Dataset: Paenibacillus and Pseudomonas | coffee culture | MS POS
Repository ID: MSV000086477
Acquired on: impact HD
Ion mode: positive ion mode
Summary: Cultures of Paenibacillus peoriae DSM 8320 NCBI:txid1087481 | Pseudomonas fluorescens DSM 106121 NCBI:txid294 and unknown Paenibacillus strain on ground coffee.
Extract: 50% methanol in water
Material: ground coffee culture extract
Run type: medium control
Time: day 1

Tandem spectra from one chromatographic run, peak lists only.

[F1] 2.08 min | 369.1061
mz, relative abundance
116.991, 1166
144.992, 6039
145.995, 543
147.008, 2406
148.011, 337
149.024, 1174
163.004, 743
177.023, 9999
178.026, 1188
195.058, 777
208.068, 415

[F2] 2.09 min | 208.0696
mz, relative abundance
91.007, 2531
110.018, 359
119.008, 5356
120.010, 489
134.021, 552
138.016, 682
146.024, 428
147.008, 9999
147.055, 350
148.010, 670
148.040, 640
150.054, 552
160.040, 593
162.059, 475
164.039, 365
164.073, 904
178.054, 342
188.040, 344
190.058, 397
206.055, 538
206.091, 542
208.070, 735

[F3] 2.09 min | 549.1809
mz, relative abundance
138.029, 315
163.005, 2951
195.059, 9999
196.061, 1080

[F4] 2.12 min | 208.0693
mz, relative abundance
91.006, 2110
119.008, 5639
120.010, 527
134.021, 324
138.017, 616
146.023, 503
147.008, 9999
147.053, 360
148.010, 695
148.040, 514
149.067, 408
150.057, 375
151.026, 333
162.021, 300
164.072, 321
206.055, 341
206.089, 302
208.070, 445

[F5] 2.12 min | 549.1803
mz, relative abundance
138.028, 348
163.005, 2768
195.059, 9999
196.061, 1031
311.049, 318
329.061, 330

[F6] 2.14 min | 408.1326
mz, relative abundance
138.028, 441
153.007, 301
166.012, 353
175.019, 353
194.051, 339
195.059, 3867
196.062, 377
204.035, 953
210.051, 650
214.034, 312
217.044, 2988
223.043, 613
232.048, 7148
235.056, 688
241.054, 9999
242.056, 379
269.034, 348
287.048, 409
320.091, 4350
321.094, 404

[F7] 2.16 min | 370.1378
mz, relative abundance
119.007, 419
144.993, 469
147.008, 9999
148.011, 1062
163.005, 598
177.023, 523
195.059, 732
208.069, 1121

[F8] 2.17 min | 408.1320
mz, relative abundance
166.012, 431
175.018, 395
194.050, 385
195.059, 2981
204.035, 1001
210.049, 542
217.043, 4074
223.042, 787
232.048, 7236
235.056, 825
241.054, 9999
242.056, 413
287.046, 473
320.091, 5034
321.093, 302

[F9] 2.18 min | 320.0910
mz, relative abundance
95.998, 1304
138.028, 1247
166.016, 1789
190.057, 1522
194.050, 1233
195.056, 5146
196.025, 1233
200.044, 1276
204.036, 2578
232.046, 2649
241.052, 3051
260.068, 1593
272.070, 1367
272.107, 1318
277.049, 1451
287.048, 2065
300.105, 2467
302.093, 1332
304.101, 1318
318.084, 2241
318.119, 9999
318.153, 6791

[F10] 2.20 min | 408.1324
mz, relative abundance
138.028, 301
166.012, 462
194.052, 448
195.058, 3747
196.060, 534
204.034, 1138
210.050, 488
217.044, 3220
223.041, 701
232.048, 7255
235.056, 693
241.054, 9999
242.057, 457
269.033, 331
273.031, 306
287.048, 584
320.091, 4189
321.092, 331

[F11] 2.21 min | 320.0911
mz, relative abundance
150.056, 1286
153.007, 1849
174.059, 1423
190.057, 1734
194.051, 1941
195.058, 6371
204.076, 1225
210.048, 1454
225.131, 2214
232.050, 3996
241.053, 3091
246.094, 1529
258.091, 1795
260.072, 2595
274.081, 1734
277.052, 1400
295.074, 1278
300.104, 2458
302.087, 2807
304.101, 2063
318.121, 9999
320.095, 4025

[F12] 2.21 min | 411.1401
mz, relative abundance
98.930, 2110
138.027, 1071
144.000, 1271
149.045, 1005
153.007, 1742
166.012, 2021
175.019, 1824
194.051, 1595
195.029, 976
195.059, 9999
196.061, 1108
204.034, 3808
217.044, 8280
218.047, 1175
232.048, 4912
235.056, 2287
241.053, 7045
269.035, 934
273.031, 935
287.049, 1694
311.052, 1229
329.061, 1881

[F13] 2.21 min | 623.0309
mz, relative abundance
163.005, 692
195.059, 966
289.925, 542
291.920, 399
331.938, 841
351.944, 642
393.960, 1598
413.968, 946
415.961, 902
455.979, 1435
457.978, 466
475.988, 1432
477.982, 2809
540.003, 8414
541.005, 859
558.014, 2748
623.032, 9999

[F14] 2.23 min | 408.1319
mz, relative abundance
138.028, 489
166.012, 371
175.018, 462
194.051, 396
195.031, 319
195.058, 8334
196.060, 1000
204.035, 972
210.050, 841
216.036, 485
217.043, 1545
223.042, 1006
232.048, 6406
241.054, 9999
269.035, 302
287.048, 843
320.091, 4174
321.093, 353
406.142, 824
406.174, 732

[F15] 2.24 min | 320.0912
mz, relative abundance
96.034, 1168
123.997, 1161
195.058, 6596
196.063, 1918
202.063, 1572
204.074, 2212
216.070, 1382
232.053, 1521
241.052, 1307
258.092, 1110
260.069, 1521
272.108, 1146
274.089, 1183
274.126, 1535
276.097, 1278
277.052, 1521
300.107, 1932
301.105, 1124
301.133, 1080
302.125, 1601
318.119, 9999
318.152, 6987

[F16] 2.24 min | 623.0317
mz, relative abundance
163.005, 593
195.058, 1134
289.924, 445
331.939, 855
351.944, 830
393.960, 1557
413.967, 912
415.963, 1210
455.979, 1811
457.976, 447
475.987, 1938
477.983, 3373
540.002, 9008
541.005, 898
558.012, 3225
623.032, 9999

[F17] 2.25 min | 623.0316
mz, relative abundance
163.005, 456
195.059, 1151
289.924, 478
291.918, 398
331.938, 915
351.947, 513
353.943, 493
393.959, 1502
413.966, 1041
415.964, 1068
455.981, 1402
457.974, 463
475.986, 1655
477.982, 3245
540.004, 8606
541.006, 957
558.016, 2901
620.232, 408
623.032, 9999

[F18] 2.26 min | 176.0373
mz, relative abundance
80.983, 618
98.931, 542
107.029, 1557
108.001, 4334
111.012, 704
116.991, 829
120.040, 5690
126.013, 581
130.026, 709
131.030, 493
132.041, 848
132.918, 493
133.012, 2766
134.021, 6460
146.060, 589
147.031, 1464
148.003, 750
148.039, 3882
149.022, 797
149.044, 527
174.060, 3997
176.039, 9999

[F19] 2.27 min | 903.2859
mz, relative abundance
163.005, 867
195.059, 9999
196.063, 1018
217.044, 413
233.020, 385
283.041, 890
301.054, 326
325.055, 1686
343.067, 479
517.131, 1193
518.134, 343

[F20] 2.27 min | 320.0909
mz, relative abundance
95.998, 2077
136.035, 1346
138.028, 1427
163.007, 1821
164.037, 1493
165.038, 1171
176.039, 1302
188.042, 1280
195.058, 6811
202.060, 1280
225.134, 2077
232.054, 1193
246.057, 2099
258.091, 1719
260.071, 1405
300.104, 2700
301.101, 1763
302.119, 1872
304.100, 2202
318.080, 3364
318.119, 9999
318.151, 7621

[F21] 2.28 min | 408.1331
mz, relative abundance
138.029, 676
151.050, 484
163.005, 752
194.050, 360
195.059, 9999
196.059, 1578
217.043, 335
232.049, 2170
241.055, 3200
320.091, 1196
406.145, 701

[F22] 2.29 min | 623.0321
mz, relative abundance
163.005, 385
195.059, 1272
289.924, 634
291.920, 399
311.930, 467
331.939, 1058
351.946, 847
353.941, 487
393.960, 1778
413.966, 1156
415.962, 1097
455.979, 1458
457.975, 505
475.988, 1864
477.982, 3724
540.003, 8587
541.005, 921
558.013, 2941
623.033, 9999

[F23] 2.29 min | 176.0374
mz, relative abundance
80.000, 880
80.984, 1090
98.930, 1100
103.009, 1405
107.030, 1733
108.001, 6062
109.007, 992
118.024, 1066
120.004, 914
120.040, 9999
121.043, 951
130.026, 1547
131.032, 955
132.041, 1730
133.013, 5693
134.021, 8244
146.021, 1313
147.032, 2335
148.003, 1793
148.039, 4942
174.060, 3036
176.038, 6167

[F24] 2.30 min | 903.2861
mz, relative abundance
163.004, 826
195.059, 9999
196.061, 1019
217.045, 353
283.040, 1065
301.053, 321
325.055, 1409
343.068, 510
517.131, 1268
518.132, 363

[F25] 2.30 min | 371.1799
mz, relative abundance
83.995, 999
86.047, 1223
95.997, 578
116.991, 609
129.062, 533
138.028, 986
144.993, 2676
147.008, 9999
147.040, 1700
148.011, 721
162.021, 571
163.005, 775
177.023, 6191
190.055, 584
195.059, 9223
197.099, 3112
208.069, 1039
223.083, 690
225.097, 938
354.122, 645
369.135, 640
369.182, 652

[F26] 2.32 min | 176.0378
mz, relative abundance
80.000, 913
80.983, 1459
103.010, 961
106.021, 1823
107.029, 2066
108.000, 4819
109.009, 1031
120.040, 9999
121.044, 1172
130.026, 1746
131.032, 785
132.042, 3039
133.013, 4201
134.021, 9727
136.002, 820
144.045, 801
146.024, 2532
147.029, 1264
148.002, 993
148.039, 4905
174.059, 3266
176.039, 6073

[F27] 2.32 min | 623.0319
mz, relative abundance
163.006, 475
195.058, 942
289.924, 637
331.939, 875
351.944, 496
353.940, 395
393.961, 1535
395.957, 405
413.966, 1347
415.963, 982
455.981, 1410
457.973, 391
475.987, 1466
477.982, 3116
478.982, 433
540.003, 8094
541.005, 1092
558.013, 3037
623.031, 9999

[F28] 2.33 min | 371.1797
mz, relative abundance
83.995, 790
84.032, 482
86.048, 1424
90.007, 986
110.028, 475
129.027, 624
129.062, 494
138.028, 1167
144.993, 1104
147.008, 9999
147.041, 1396
148.013, 1147
149.022, 550
163.003, 595
177.023, 2030
177.071, 593
178.056, 557
195.058, 7543
197.100, 2392
208.070, 1383
223.081, 941
369.136, 738

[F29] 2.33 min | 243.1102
mz, relative abundance
83.995, 6323
86.048, 8500
98.930, 9604
108.000, 1606
116.944, 4043
132.064, 1418
134.959, 2383
144.045, 1787
172.042, 1566
183.034, 1345
184.046, 1660
186.062, 5571
187.070, 2456
198.062, 2148
200.041, 1706
201.075, 1359
214.060, 9999
215.059, 1318
228.077, 1485
229.084, 5883
230.056, 1512
241.072, 1606

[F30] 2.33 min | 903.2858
mz, relative abundance
163.005, 1020
195.059, 9999
196.062, 946
233.019, 360
283.042, 897
301.050, 382
325.055, 1699
326.057, 315
343.068, 626
517.130, 1600
518.135, 497

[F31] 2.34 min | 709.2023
mz, relative abundance
136.986, 1312
147.007, 1110
163.004, 6025
164.009, 1069
195.059, 4724
196.061, 818
217.046, 1154
233.019, 1545
255.039, 1297
283.042, 9999
284.046, 1899
297.057, 907
301.054, 2746
325.056, 8676
326.059, 2146
341.051, 1243
343.068, 1582
517.132, 2467
706.257, 1158
706.350, 922
707.290, 1132
707.338, 829

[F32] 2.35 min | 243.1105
mz, relative abundance
83.995, 8173
86.048, 5439
98.930, 9999
107.028, 1496
108.001, 3291
116.945, 4194
120.039, 1678
132.063, 2461
144.044, 2683
158.062, 3357
163.091, 1976
185.078, 1961
186.061, 7201
187.068, 2617
198.029, 2016
200.042, 1990
214.060, 9765
215.060, 1935
228.081, 1531
229.084, 7782
230.054, 2885
230.088, 1848

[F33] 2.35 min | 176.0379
mz, relative abundance
80.984, 872
106.021, 1137
107.029, 2092
108.001, 5253
109.006, 1102
117.015, 756
118.024, 988
120.040, 8144
122.019, 744
130.026, 866
131.032, 991
132.041, 2541
133.014, 4943
134.021, 9999
136.003, 762
144.042, 1036
146.024, 1614
147.032, 1452
148.039, 3242
148.072, 1027
174.060, 2444
176.039, 3825

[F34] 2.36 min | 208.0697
mz, relative abundance
94.017, 773
120.041, 771
122.020, 9999
123.025, 1311
133.013, 1285
134.022, 1665
136.039, 759
138.017, 740
146.024, 1691
147.007, 816
147.030, 1811
148.039, 804
150.020, 787
150.056, 1229
152.035, 864
160.042, 1516
162.058, 4206
163.061, 720
178.052, 841
190.056, 864
206.090, 1682
208.070, 9711

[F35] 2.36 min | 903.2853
mz, relative abundance
136.985, 301
163.007, 997
195.059, 9999
196.061, 981
233.018, 373
283.042, 1066
325.056, 1405
326.056, 388
341.050, 308
343.064, 701
515.115, 334
517.130, 1492
518.134, 504

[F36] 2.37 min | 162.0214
mz, relative abundance
88.990, 1882
91.007, 1925
93.011, 2292
95.997, 1968
106.020, 1822
107.999, 3164
117.016, 2215
118.023, 3713
120.004, 5883
121.012, 2335
126.986, 5302
131.021, 2207
132.039, 2062
133.014, 9999
134.022, 4431
145.039, 3181
146.022, 4611
146.047, 8168
147.032, 3198
149.011, 2472
160.042, 7577
162.020, 8305

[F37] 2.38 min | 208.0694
mz, relative abundance
122.019, 9779
123.025, 1124
133.015, 969
134.021, 1503
135.025, 555
138.019, 577
146.024, 2191
147.031, 1753
148.039, 1568
149.011, 668
150.019, 528
150.055, 630
151.028, 1057
152.035, 1481
160.042, 1435
162.021, 592
162.057, 2863
164.037, 856
190.056, 897
206.053, 557
206.089, 560
208.070, 9999

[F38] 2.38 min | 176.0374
mz, relative abundance
91.008, 694
106.020, 886
107.029, 1875
108.001, 6980
109.009, 1065
118.024, 704
120.040, 9022
121.044, 859
126.015, 793
130.026, 3222
132.042, 2845
133.014, 4703
133.047, 1015
134.021, 9999
135.027, 1271
144.043, 870
146.023, 2543
147.031, 2015
148.040, 3272
149.045, 750
174.059, 2496
176.039, 4025

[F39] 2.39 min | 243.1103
mz, relative abundance
83.994, 4582
86.048, 5234
98.929, 9999
107.028, 2413
108.000, 9374
116.944, 4633
122.020, 2457
123.003, 7260
124.004, 2937
134.958, 2355
136.038, 2309
150.017, 1638
172.045, 1749
184.043, 1682
186.061, 5595
187.066, 1948
195.059, 2678
214.061, 8554
215.060, 1919
226.061, 2428
229.086, 8915
241.076, 1550

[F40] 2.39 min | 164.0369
mz, relative abundance
88.992, 1492
91.007, 1390
94.018, 911
95.997, 3176
106.021, 1955
116.990, 962
117.015, 1293
118.023, 998
120.003, 2832
121.012, 1487
122.020, 2174
126.985, 3259
133.015, 1716
134.021, 6347
135.999, 1232
136.038, 2973
146.023, 5146
148.039, 1649
149.011, 2373
162.021, 2837
162.057, 2261
164.037, 9999

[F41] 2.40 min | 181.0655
mz, relative abundance
92.002, 616
98.930, 784
107.017, 870
108.024, 813
109.009, 591
109.032, 762
111.013, 1271
116.943, 526
120.036, 569
121.034, 1439
122.045, 1095
123.050, 476
124.991, 548
125.031, 1254
133.037, 476
135.023, 494
135.053, 9999
136.036, 533
136.060, 723
137.033, 616
163.055, 702
164.075, 469

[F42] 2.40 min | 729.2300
mz, relative abundance
163.006, 1043
195.059, 9999
196.063, 1249
283.040, 1179
284.039, 308
301.051, 831
325.056, 2112
326.060, 319
726.285, 353

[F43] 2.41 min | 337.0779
mz, relative abundance
110.028, 512
111.001, 1064
116.991, 486
120.039, 385
135.006, 1384
144.992, 920
147.008, 1295
163.005, 9999
164.009, 782
181.017, 608
195.059, 494
335.147, 446

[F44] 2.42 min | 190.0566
mz, relative abundance
80.000, 864
94.020, 1285
95.004, 1065
107.029, 1943
108.002, 2661
109.009, 1360
118.023, 967
122.019, 1769
133.014, 3847
134.020, 1622
144.044, 7260
145.046, 1394
146.024, 3713
147.030, 3918
148.038, 2109
160.041, 1625
162.056, 1334
172.043, 1605
187.070, 1252
188.044, 881
188.076, 9999
190.057, 6059

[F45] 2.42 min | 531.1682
mz, relative abundance
138.028, 399
163.005, 2113
195.059, 9999
196.062, 1011
283.041, 945
325.055, 1191
528.185, 384

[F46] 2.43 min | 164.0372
mz, relative abundance
88.991, 713
95.998, 709
106.022, 779
108.000, 1105
116.991, 638
117.015, 913
118.024, 1205
120.003, 765
122.020, 923
133.013, 657
134.021, 4499
135.006, 821
135.027, 1055
136.002, 582
136.037, 3918
146.024, 4921
147.029, 763
148.038, 804
149.011, 1499
162.021, 2239
162.056, 1050
164.037, 9999

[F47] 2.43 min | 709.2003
mz, relative abundance
136.986, 2585
147.006, 2345
163.006, 9999
164.010, 2207
195.058, 2885
217.044, 1411
233.020, 1775
244.106, 1407
283.041, 9506
284.045, 2093
301.052, 4038
302.057, 1743
325.055, 8549
326.058, 2541
341.052, 2383
343.066, 1778
354.126, 1008
517.131, 2125
706.254, 1736
707.228, 1075
707.268, 1326
707.325, 1191

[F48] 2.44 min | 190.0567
mz, relative abundance
79.999, 1005
94.020, 1012
95.002, 1098
107.029, 2298
108.001, 1640
122.019, 1254
126.015, 833
130.027, 763
133.013, 3686
144.044, 7402
145.051, 1333
146.024, 3274
147.031, 3733
148.039, 2123
160.042, 1311
162.058, 1506
165.020, 2044
172.043, 1393
187.072, 799
188.041, 1100
188.077, 9999
190.057, 4780

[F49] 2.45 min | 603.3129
mz, relative abundance
136.037, 927
147.041, 1445
163.005, 517
169.101, 1166
195.058, 717
197.099, 2065
198.104, 367
227.078, 500
233.103, 575
244.106, 9999
245.109, 1405
261.101, 578
360.177, 314
407.183, 1094
408.185, 308
457.236, 341
504.243, 700
600.217, 310
600.260, 340
601.215, 500
603.311, 2198

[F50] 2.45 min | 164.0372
mz, relative abundance
88.991, 3396
91.007, 1981
94.018, 1849
95.997, 1966
108.000, 2003
117.015, 2766
118.023, 1813
120.003, 4130
120.040, 2032
121.034, 6830
122.020, 4138
122.043, 7197
133.012, 2531
134.021, 9901
135.053, 1922
136.037, 9052
146.024, 7040
147.031, 2186
147.055, 1775
148.040, 2164
162.023, 3139
164.037, 9999

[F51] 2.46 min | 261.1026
mz, relative abundance
98.929, 6201
103.010, 1433
116.944, 3308
120.039, 9999
134.957, 1573
144.042, 1168
148.040, 1666
150.055, 1963
152.034, 2256
160.077, 1329
163.006, 1433
170.034, 2915
170.063, 1437
174.060, 1570
187.095, 1803
202.059, 1396
215.089, 1726
216.075, 2035
224.045, 1176
244.073, 1482
259.090, 1866
259.123, 2839

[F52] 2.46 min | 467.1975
mz, relative abundance
70.011, 1144
86.048, 1271
110.028, 2201
127.048, 1354
129.061, 1263
136.039, 1083
147.041, 2427
160.041, 9999
163.006, 8129
183.117, 5805
195.060, 5385
211.118, 2705
260.139, 1813
274.124, 1189
278.117, 1567
287.120, 3047
304.102, 1135
357.202, 3042
464.175, 1897
465.181, 1858
465.215, 1296
467.200, 2226

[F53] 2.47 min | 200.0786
mz, relative abundance
79.004, 1122
98.929, 2248
103.009, 1756
105.002, 339
105.026, 9999
106.029, 704
116.944, 896
134.958, 608
184.044, 337
200.079, 1051

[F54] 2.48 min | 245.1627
mz, relative abundance
83.995, 3066
86.048, 9350
108.000, 9999
120.039, 1991
122.019, 4465
123.004, 2376
124.949, 3188
134.023, 3103
136.036, 2895
142.964, 3078
160.977, 2346
163.005, 5624
186.061, 4274
187.066, 2724
198.026, 2866
200.081, 1979
201.082, 2346
202.053, 2595
214.060, 6669
228.042, 2058
229.083, 6025
231.067, 2968

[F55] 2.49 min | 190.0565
mz, relative abundance
80.983, 1858
95.003, 1222
107.029, 1638
108.001, 1442
117.017, 942
122.018, 1258
133.013, 1739
144.044, 6503
145.050, 2378
146.024, 2866
147.029, 1354
148.038, 1402
158.062, 865
160.042, 1946
161.046, 861
162.057, 1001
165.020, 1687
172.043, 1274
187.069, 1062
188.042, 2339
188.077, 9999
190.057, 3383

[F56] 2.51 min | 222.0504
mz, relative abundance
108.000, 366
120.003, 640
120.040, 550
121.011, 348
122.019, 1420
133.013, 5541
134.021, 2287
144.044, 539
146.024, 1042
147.031, 489
148.003, 957
148.040, 9999
149.010, 349
149.043, 901
158.025, 1876
159.033, 530
176.039, 6576
177.043, 564

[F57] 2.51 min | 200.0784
mz, relative abundance
79.003, 1495
98.930, 2090
103.010, 2173
105.000, 328
105.025, 9999
106.029, 726
116.945, 1097
134.020, 304
134.958, 882
152.973, 356
172.044, 404
174.059, 307
184.045, 503
185.052, 340
187.066, 358
200.080, 1611

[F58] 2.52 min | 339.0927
mz, relative abundance
70.012, 477
95.999, 367
111.001, 609
119.007, 1819
120.040, 660
123.002, 459
130.026, 451
135.006, 485
144.044, 454
144.992, 651
147.008, 9999
148.012, 996
152.039, 340
163.006, 2981
176.040, 341
206.053, 324
268.040, 845
282.093, 348
296.112, 344
337.112, 342
337.136, 566
337.164, 439

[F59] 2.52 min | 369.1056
mz, relative abundance
86.047, 778
116.992, 1185
132.062, 502
135.006, 678
143.081, 385
144.992, 6152
145.995, 639
147.041, 521
149.024, 1296
155.046, 349
163.005, 4755
164.009, 355
177.023, 9999
178.027, 856
189.092, 314
195.059, 425
197.099, 601
367.158, 405

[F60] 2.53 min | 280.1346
mz, relative abundance
98.929, 374
116.943, 322
116.991, 897
144.992, 4135
145.996, 377
149.023, 568
177.023, 5263
178.027, 751
206.030, 922
221.055, 9999
222.059, 1149
278.120, 385

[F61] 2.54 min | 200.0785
mz, relative abundance
79.005, 1133
98.930, 5185
103.010, 1238
104.999, 515
105.026, 9999
106.028, 790
116.944, 2551
133.015, 553
134.024, 490
134.957, 1326
144.044, 520
152.972, 490
155.026, 443
158.059, 450
160.043, 756
172.045, 493
183.041, 435
184.045, 738
186.060, 428
187.069, 740
198.062, 533
200.078, 2186

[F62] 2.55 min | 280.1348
mz, relative abundance
95.998, 402
98.930, 872
116.991, 584
120.040, 854
144.992, 4121
145.997, 472
149.025, 654
153.067, 337
174.058, 414
176.040, 439
177.023, 5424
178.026, 599
190.059, 416
191.046, 410
205.079, 474
206.031, 1083
221.055, 9999
222.058, 1094
232.071, 483
260.107, 349
278.121, 696
278.155, 497

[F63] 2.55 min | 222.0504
mz, relative abundance
103.009, 1148
108.001, 1826
117.015, 1097
122.019, 2837
123.999, 1289
133.014, 5517
134.021, 3654
136.038, 1332
144.045, 3527
146.023, 3569
147.031, 1167
148.040, 9999
149.040, 1113
158.026, 1677
160.043, 2457
162.055, 1391
164.037, 1238
164.074, 2033
174.059, 2751
176.039, 7319
177.046, 1391
220.071, 1461
